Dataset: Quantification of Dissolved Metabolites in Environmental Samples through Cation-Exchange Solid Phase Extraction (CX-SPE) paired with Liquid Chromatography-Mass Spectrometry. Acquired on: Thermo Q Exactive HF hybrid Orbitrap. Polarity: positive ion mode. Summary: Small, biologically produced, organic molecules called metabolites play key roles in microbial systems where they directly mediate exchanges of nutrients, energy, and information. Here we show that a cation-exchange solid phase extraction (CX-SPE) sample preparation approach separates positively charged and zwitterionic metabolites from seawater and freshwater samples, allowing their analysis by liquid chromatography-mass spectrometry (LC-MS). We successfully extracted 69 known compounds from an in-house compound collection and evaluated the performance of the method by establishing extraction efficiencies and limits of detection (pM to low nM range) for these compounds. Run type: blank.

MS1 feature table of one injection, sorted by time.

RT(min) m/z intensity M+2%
2.38 145.097 3.1e4 -
2.38 199.049 2.5e4 -
2.39 229.119 6.2e4 -
2.39 252.049 3.6e4 -
2.39 294.033 3.2e4 -
2.41 230.248 6.3e4 -
2.41 212.897 4.1e4 -
2.41 445.667 3.5e4 -
2.41 84.081 3.1e4 -
2.41 261.160 2.8e4 -
2.41 398.126 2.6e4 -
2.41 172.153 2.0e4 -
2.42 166.975 7.1e4 -
2.42 226.211 3.1e4 -
2.42 134.072 2.6e4 -
2.44 126.078 3.3e4 -
2.44 324.124 2.2e4 -
2.45 185.129 2.4e4 -
2.47 212.033 1.3e5 -
2.47 467.147 4.0e4 -
2.47 550.709 3.7e4 -
2.47 474.145 3.4e4 -
2.47 188.071 2.5e4 -
2.47 86.097 2.5e4 -
2.47 61.062 2.5e4 -
2.49 503.125 5.1e4 -
2.49 246.134 2.5e4 -
2.50 110.080 2.9e4 -
2.50 156.066 2.9e4 -
2.50 88.051 2.8e4 -
2.50 113.084 2.4e4 -
2.52 73.066 3.0e4 -
2.52 141.066 2.7e4 -
2.52 209.129 2.5e4 -
2.52 199.049 2.2e4 -
2.52 244.118 2.2e4 -
2.52 226.122 2.2e4 -
2.52 213.160 2.1e4 -
2.53 150.113 3.1e4 -
2.53 251.223 2.0e4 -
2.56 222.076 4.7e4 -
2.56 192.069 4.5e4 -
2.56 280.191 2.3e4 -
2.56 238.053 2.0e4 -
2.56 210.058 1.9e4 -
2.56 223.108 1.9e4 -
2.58 89.072 1.4e5 -
2.58 253.192 4.4e4 -
2.58 340.123 2.4e4 -
2.60 447.160 5.9e4 -
2.60 121.029 1.9e4 -
2.61 292.036 8.3e4 -
2.61 173.079 5.8e4 -
2.61 316.176 2.4e4 -
2.61 93.035 2.4e4 -
2.61 161.096 2.0e4 -
2.61 616.265 1.9e4 -
2.63 210.185 2.2e4 -
2.64 339.621 8.4e4 -
2.64 302.306 4.0e4 -
2.64 680.481 2.6e4 -
2.66 156.077 8.1e4 -
2.66 256.059 6.3e4 -
2.66 79.042 3.4e4 -
2.66 244.154 2.6e4 -
2.67 203.184 8.5e4 -
2.67 162.055 4.4e4 -
2.67 324.077 2.7e4 -
2.67 410.184 2.0e4 -
2.67 275.104 1.8e4 -
2.69 282.030 5.6e4 -
2.69 178.986 2.5e4 -
2.71 204.066 2.0e4 -
2.72 288.207 2.1e4 -
2.72 286.118 2.0e4 -
2.74 188.001 5.1e4 -
2.74 240.160 1.9e4 -
2.74 141.102 1.8e4 -
2.74 312.144 1.7e4 -
2.75 238.180 2.3e4 -
2.75 207.124 1.9e4 -
2.77 67.030 2.2e4 -
2.77 258.134 1.9e4 -
2.78 316.176 2.7e4 -
2.78 143.154 2.1e4 -
2.80 288.144 2.3e4 -
2.80 84.045 2.1e4 -
2.80 117.103 2.0e4 -
2.80 167.118 1.8e4 -
2.83 132.056 2.0e4 -
2.85 150.055 3.1e4 -
2.85 107.071 2.8e4 -
2.85 115.051 2.4e4 -
2.85 272.197 2.3e4 -
2.85 199.049 1.9e4 -
2.86 126.086 2.6e4 -
2.86 225.123 2.5e4 -
2.86 153.102 2.2e4 -
2.86 244.118 2.1e4 -
2.88 399.972 1.1e5 -
2.88 151.012 7.1e4 -
2.88 416.021 6.3e4 -
2.88 418.019 3.3e4 -
2.88 475.297 2.7e4 -
2.88 78.956 2.3e4 -
2.88 84.081 2.2e4 -
2.88 261.160 2.1e4 -
2.88 264.123 1.9e4 -
2.90 190.108 1.4e5 -
2.90 678.997 7.3e4 -
2.90 464.993 6.1e4 -
2.90 405.054 5.7e4 -
2.90 232.062 5.5e4 -
2.90 384.979 5.4e4 -
2.90 398.994 5.4e4 -
2.90 431.385 4.9e4 -
2.90 357.968 4.8e4 -
2.90 191.018 4.7e4 -
2.90 443.032 4.1e4 -
2.90 680.995 3.8e4 -
2.90 519.947 3.6e4 -
2.90 279.951 3.3e4 -
2.90 109.102 3.0e4 -
2.90 386.977 2.6e4 -
2.90 512.504 2.3e4 -
2.90 208.170 2.2e4 -
2.90 280.170 1.9e4 -
2.91 237.911 1.4e5 -
2.91 502.921 1.4e5 -
2.91 500.922 1.2e5 -
2.91 254.938 1.1e5 -
2.91 324.846 9.5e4 -
2.91 181.034 9.4e4 -
2.91 372.961 9.1e4 -
2.91 267.968 8.7e4 -
2.91 103.956 8.0e4 -
2.91 322.848 7.8e4 -
2.91 269.966 7.4e4 -
2.91 341.872 7.3e4 -
2.91 339.874 6.3e4 -
2.91 466.991 4.6e4 -
2.91 517.949 4.4e4 -
2.91 326.844 4.4e4 -
2.91 442.869 4.0e4 -
2.91 444.867 4.0e4 -
2.91 105.954 3.5e4 -
2.91 343.871 3.5e4 -
2.91 400.992 3.5e4 -
2.91 237.946 3.4e4 -
2.91 239.945 3.3e4 -
2.91 359.966 3.1e4 -
2.91 152.949 3.0e4 -
2.91 315.044 2.9e4 -
2.91 117.066 2.3e4 -
2.91 137.071 2.1e4 -
2.93 97.040 1.4e5 -
2.93 189.020 8.3e4 -
2.93 277.953 4.6e4 -
2.93 121.966 3.5e4 -
2.93 504.919 2.3e4 -
2.93 215.035 2.1e4 -
2.94 158.097 2.7e4 -
2.94 131.082 2.5e4 -
2.94 279.159 2.5e4 -
2.94 246.134 2.5e4 -
2.94 206.046 2.3e4 -
2.94 315.218 2.2e4 -
2.96 61.062 2.0e4 -
2.97 180.160 3.1e4 -
2.97 281.186 2.5e4 -
2.97 174.055 2.3e4 -
2.99 176.034 1.3e5 -
2.99 180.989 1.1e5 -
2.99 397.032 1.1e5 -
2.99 245.091 7.0e4 -
2.99 586.139 5.8e4 -
2.99 334.034 4.6e4 -
2.99 207.926 3.5e4 -
2.99 184.097 2.7e4 -
3.00 341.104 7.3e4 -
3.00 415.212 6.2e4 -
3.00 429.279 6.0e4 -
3.00 212.897 3.7e4 -
3.00 316.176 3.0e4 -
3.00 167.082 2.8e4 -
3.00 121.029 2.6e4 -
3.00 297.160 2.3e4 -
3.00 100.087 2.2e4 -
3.00 264.123 2.2e4 -
3.00 302.223 2.1e4 -
3.00 237.123 2.0e4 -
3.00 244.118 1.9e4 -
3.02 232.096 6.4e4 -
3.02 226.971 4.8e4 -
3.02 381.239 3.6e4 -
3.02 101.108 3.0e4 -
3.02 143.118 2.7e4 -
3.02 110.097 2.3e4 -
3.02 207.124 2.2e4 -
3.04 272.102 5.8e4 -
